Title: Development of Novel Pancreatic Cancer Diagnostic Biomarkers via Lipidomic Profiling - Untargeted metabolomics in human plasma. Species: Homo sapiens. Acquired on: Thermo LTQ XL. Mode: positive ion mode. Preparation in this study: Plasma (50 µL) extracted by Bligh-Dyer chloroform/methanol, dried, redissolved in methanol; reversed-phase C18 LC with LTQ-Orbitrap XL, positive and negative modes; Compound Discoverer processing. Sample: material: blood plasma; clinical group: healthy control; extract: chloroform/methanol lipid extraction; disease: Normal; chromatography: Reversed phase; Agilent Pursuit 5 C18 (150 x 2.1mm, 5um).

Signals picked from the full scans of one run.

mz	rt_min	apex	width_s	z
62.068	1.03	8.1e5	9	-
138.906	1.06	1.6e6	2	-
145.769	1.06	7.5e5	3	-
80.947	1.08	2.3e6	7	-
116.070	1.12	1.4e6	5	-
83.046	1.14	1.6e7	13	-
281.171	1.14	2.9e6	13	-
216.922	1.14	2.2e6	4	-
301.140	1.15	1.1e7	14	1
203.052	1.15	8.4e6	11	-
118.086	1.15	3.7e6	15	-
90.976	1.21	5.4e6	11	-
158.963	1.21	4.2e6	9	-
226.950	1.21	3.8e6	8	-
116.997	1.21	2.8e6	9	-
219.026	1.21	2.1e6	11	-
242.924	1.21	1.4e6	3	-
217.104	1.22	3.1e6	8	-
317.114	1.22	2.1e6	12	-
132.101	1.29	7.8e6	16	-
157.083	1.29	3.0e6	14	-
166.085	1.29	2.9e6	15	-
245.135	1.33	2.1e6	3	-
399.243	1.37	1.4e6	7	-
273.166	1.37	1.2e6	2	-
145.016	1.37	1.6e6	11	-
121.122	1.41	4.5e7	10	-
205.085	1.44	1.1e6	5	-
185.114	1.47	2.0e6	5	-
121.122	1.48	5.4e7	8	-
163.132	1.48	3.7e6	5	-
207.158	1.48	2.6e6	4	-
229.140	1.48	2.3e6	5	-
359.202	1.50	2.8e6	5	-
391.228	1.50	2.5e6	4	-
405.244	1.62	1.3e6	2	-
61.064	1.63	1.5e7	143	-
377.261	1.68	7.8e6	11	-
376.258	1.71	3.5e7	11	-
393.285	1.73	1.7e7	14	1
